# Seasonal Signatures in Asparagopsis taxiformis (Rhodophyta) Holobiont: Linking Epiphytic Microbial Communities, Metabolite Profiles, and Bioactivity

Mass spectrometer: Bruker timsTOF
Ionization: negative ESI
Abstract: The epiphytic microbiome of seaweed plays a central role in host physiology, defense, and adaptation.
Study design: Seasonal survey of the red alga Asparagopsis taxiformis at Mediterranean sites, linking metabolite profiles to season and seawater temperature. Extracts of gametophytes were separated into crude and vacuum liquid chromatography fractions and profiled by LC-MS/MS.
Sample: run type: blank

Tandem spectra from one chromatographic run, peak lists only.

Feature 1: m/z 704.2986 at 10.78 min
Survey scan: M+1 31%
peak 644.5716 14
peak 643.5717 45
peak 642.5767 100
peak 641.5718 34
peak 312.2909 14
peak 253.0952 7
peak 227.1965 6

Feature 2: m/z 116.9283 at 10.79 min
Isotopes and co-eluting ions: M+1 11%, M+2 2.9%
peak 116.9284 100
peak 100.9276 14

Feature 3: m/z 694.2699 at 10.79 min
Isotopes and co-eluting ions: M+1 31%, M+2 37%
peak 675.4692 100

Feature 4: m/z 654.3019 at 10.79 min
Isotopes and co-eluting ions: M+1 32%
peak 534.2971 3
peak 410.2892 3
peak 313.2970 6
peak 313.2816 3
peak 312.2919 34
peak 162.9828 100
peak 155.0132 3
peak 144.9355 2
peak 118.9925 58
peak 112.9846 5

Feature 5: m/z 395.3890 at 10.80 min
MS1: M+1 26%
peak 395.3882 100

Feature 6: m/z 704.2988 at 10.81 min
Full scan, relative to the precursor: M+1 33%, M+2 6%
peak 644.5813 10
peak 644.5641 10
peak 643.5737 56
peak 642.5784 100
peak 642.4811 8
peak 641.5768 18
peak 558.5073 9
peak 312.2950 15
peak 312.2837 9
peak 227.2023 10

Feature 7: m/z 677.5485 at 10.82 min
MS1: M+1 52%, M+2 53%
peak 617.4831 82
peak 531.3700 77
peak 126.9070 100

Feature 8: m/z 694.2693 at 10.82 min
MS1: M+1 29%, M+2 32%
peak 675.4668 83
peak 216.8326 100
peak 145.0499 85

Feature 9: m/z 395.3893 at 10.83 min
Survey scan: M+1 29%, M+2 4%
peak 395.3896 100

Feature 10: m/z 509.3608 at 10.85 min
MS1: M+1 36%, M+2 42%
peak 363.1847 100

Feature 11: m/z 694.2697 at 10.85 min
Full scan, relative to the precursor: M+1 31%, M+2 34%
peak 126.9042 100

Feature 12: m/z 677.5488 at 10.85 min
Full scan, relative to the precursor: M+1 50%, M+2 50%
peak 126.9066 100

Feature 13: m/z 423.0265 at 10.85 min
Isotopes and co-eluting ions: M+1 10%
peak 421.4114 100
peak 257.0807 76

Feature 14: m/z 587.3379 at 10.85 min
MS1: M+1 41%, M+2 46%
peak 535.3179 22
peak 534.3513 67
peak 533.3564 100
peak 509.1764 23
peak 255.2358 23
peak 112.9858 78

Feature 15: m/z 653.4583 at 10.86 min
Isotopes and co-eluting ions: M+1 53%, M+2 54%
peak 595.4535 39
peak 484.3071 41
peak 313.2948 14
peak 312.2944 100
peak 283.1915 15
peak 162.9809 40
peak 118.9918 41

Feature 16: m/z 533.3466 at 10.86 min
peak 475.3845 5
peak 474.3885 32
peak 473.3836 100

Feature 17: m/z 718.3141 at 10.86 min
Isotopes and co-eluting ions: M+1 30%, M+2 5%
peak 578.2740 2
peak 578.2606 3
peak 314.2966 3
peak 313.2963 22
peak 313.2759 2
peak 312.2913 100

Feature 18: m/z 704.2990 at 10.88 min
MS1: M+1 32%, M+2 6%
peak 645.5689 8
peak 644.5811 8
peak 643.5778 37
peak 642.5778 100
peak 641.5723 19
peak 578.2758 5
peak 395.3954 5
peak 312.2905 35
peak 298.2775 5
peak 256.2605 6
peak 126.9048 6

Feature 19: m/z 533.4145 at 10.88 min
peak 475.3819 6
peak 474.3882 35
peak 473.3864 100

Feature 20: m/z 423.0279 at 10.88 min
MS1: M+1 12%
peak 423.4245 100

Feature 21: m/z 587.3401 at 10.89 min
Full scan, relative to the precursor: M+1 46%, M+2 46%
peak 535.3522 30
peak 534.3567 45
peak 533.3525 100
peak 255.2344 90

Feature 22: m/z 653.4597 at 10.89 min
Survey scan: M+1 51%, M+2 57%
peak 606.5417 3
peak 485.3070 8
peak 484.3050 41
peak 356.3174 3
peak 313.2932 21
peak 312.2917 100
peak 271.1662 3
peak 216.1300 4
peak 189.0175 22
peak 171.0093 5
peak 168.9910 3
peak 162.9834 15
peak 145.0276 18
peak 118.9935 9
peak 112.9840 5
peak 105.0157 6

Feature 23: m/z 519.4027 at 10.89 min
peak 475.3871 6
peak 474.3884 41
peak 473.3864 100
peak 423.4266 4
peak 387.2452 5

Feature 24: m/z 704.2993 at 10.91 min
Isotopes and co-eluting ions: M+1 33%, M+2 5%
peak 644.5762 34
peak 643.5747 55
peak 643.5441 9
peak 642.5779 100
peak 641.5758 12
peak 542.8314 7
peak 409.0091 9
peak 313.2940 16
peak 313.2802 7
peak 312.2913 54
peak 228.1972 8
peak 126.9043 6

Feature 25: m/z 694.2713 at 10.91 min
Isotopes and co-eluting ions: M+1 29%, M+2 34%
peak 311.1684 56
peak 281.2503 53
peak 126.9048 100

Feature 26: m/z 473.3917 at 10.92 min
peak 473.3863 100
peak 458.3588 6
peak 457.3569 10
peak 388.2789 5
peak 387.2766 6
peak 219.0870 8

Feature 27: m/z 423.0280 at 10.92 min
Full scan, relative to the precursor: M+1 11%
peak 423.4210 100

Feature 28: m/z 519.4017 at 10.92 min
peak 474.3898 38
peak 473.3848 100
peak 423.4196 5
peak 329.2858 5
peak 219.0885 6

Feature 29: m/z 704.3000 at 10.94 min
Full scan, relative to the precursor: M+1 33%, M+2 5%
peak 702.5428 6
peak 644.5776 8
peak 643.5767 44
peak 642.5760 100
peak 641.5772 18
peak 371.2995 5
peak 313.2857 6
peak 312.2927 42

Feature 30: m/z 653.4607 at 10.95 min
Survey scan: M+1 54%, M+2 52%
peak 595.4696 3
peak 595.4469 6
peak 485.3097 9
peak 484.3021 28
peak 313.2940 10
peak 312.2902 100
peak 189.0177 20
peak 171.0064 10
peak 162.9830 8
peak 145.0275 11
peak 118.9905 6
peak 115.0176 3
peak 112.9852 9

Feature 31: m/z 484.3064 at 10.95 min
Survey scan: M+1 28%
peak 313.2862 80
peak 312.2895 100

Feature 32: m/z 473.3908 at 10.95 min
peak 473.3857 100
peak 458.3571 5
peak 457.3531 8
peak 395.0403 5
peak 387.2769 8
peak 219.0895 7

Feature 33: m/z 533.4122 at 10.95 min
peak 475.3902 10
peak 474.4221 2
peak 474.3884 36
peak 473.3855 100
peak 219.0870 3

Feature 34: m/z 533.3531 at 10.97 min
peak 533.3539 8
peak 476.3869 2
peak 475.3849 10
peak 474.3869 33
peak 473.3859 100

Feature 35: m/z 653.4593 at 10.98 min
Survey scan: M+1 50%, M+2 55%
peak 595.4548 19
peak 569.6620 7
peak 484.3023 19
peak 313.2994 12
peak 312.2906 100
peak 189.0178 29
peak 162.9819 11

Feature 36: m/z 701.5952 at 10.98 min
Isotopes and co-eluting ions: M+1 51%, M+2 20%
peak 658.3694 3
peak 643.5702 15
peak 643.3572 3
peak 642.5749 52
peak 641.5730 100
peak 395.3916 3
peak 312.2927 8
peak 227.1976 2

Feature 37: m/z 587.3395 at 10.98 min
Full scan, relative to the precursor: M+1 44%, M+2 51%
peak 535.3464 33
peak 534.3521 61
peak 533.3521 100
peak 255.2335 50
peak 113.9856 36
peak 112.9856 48

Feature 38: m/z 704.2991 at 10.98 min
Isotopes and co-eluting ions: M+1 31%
peak 702.5497 6
peak 645.5754 6
peak 644.5733 11
peak 643.5791 33
peak 642.5776 100
peak 642.5252 4
peak 641.5787 16
peak 363.1866 4
peak 313.2935 11
peak 312.2914 43
peak 227.2012 4

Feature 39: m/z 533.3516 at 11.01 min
peak 533.3525 13
peak 475.3867 10
peak 474.3881 41
peak 473.3857 100
peak 473.3443 3
peak 473.2868 2

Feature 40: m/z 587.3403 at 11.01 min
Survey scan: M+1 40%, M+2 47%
peak 569.2281 16
peak 534.3588 16
peak 533.3526 100
peak 255.2342 23
peak 158.0428 11
peak 112.9849 45

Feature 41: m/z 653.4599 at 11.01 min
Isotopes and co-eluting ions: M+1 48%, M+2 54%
peak 637.3344 17
peak 595.4546 27
peak 484.3020 24
peak 484.2560 14
peak 352.2853 25
peak 313.2925 16
peak 312.2900 100
peak 173.9548 15
peak 126.9027 14
peak 118.9915 24

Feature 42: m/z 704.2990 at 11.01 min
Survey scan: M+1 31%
peak 702.5421 8
peak 644.5902 13
peak 643.5747 40
peak 642.5749 100
peak 641.5732 12
peak 395.3950 6
peak 328.2852 6
peak 313.2956 9
peak 312.2905 28
peak 126.9035 8

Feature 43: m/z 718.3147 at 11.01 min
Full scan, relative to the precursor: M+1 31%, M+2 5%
peak 578.2681 4
peak 314.2992 3
peak 314.2876 2
peak 313.2949 22
peak 312.2917 100

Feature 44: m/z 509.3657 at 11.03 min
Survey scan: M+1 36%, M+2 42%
peak 507.4617 67
peak 433.2619 75
peak 127.0378 100
peak 126.9048 86

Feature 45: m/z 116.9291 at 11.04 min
peak 116.9290 100
peak 100.9261 56

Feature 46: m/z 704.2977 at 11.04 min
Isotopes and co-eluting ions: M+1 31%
peak 702.5417 7
peak 644.5795 16
peak 643.5691 38
peak 642.5736 100
peak 641.5735 13
peak 324.2927 6
peak 313.2918 7
peak 312.2920 43

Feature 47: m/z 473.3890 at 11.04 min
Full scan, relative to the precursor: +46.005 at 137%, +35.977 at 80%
peak 473.3853 100
peak 457.3534 12
peak 387.2758 7
peak 220.0874 4
peak 219.0898 7

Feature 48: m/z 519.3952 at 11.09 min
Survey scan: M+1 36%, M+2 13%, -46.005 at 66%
peak 475.3944 12
peak 474.3904 37
peak 473.3848 100
peak 329.2887 4

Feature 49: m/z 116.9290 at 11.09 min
peak 116.9278 100
peak 100.9267 32

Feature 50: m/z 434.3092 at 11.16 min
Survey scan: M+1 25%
peak 338.3102 92
peak 312.2922 100

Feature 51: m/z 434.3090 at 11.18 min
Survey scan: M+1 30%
peak 363.3586 67
peak 312.2882 100
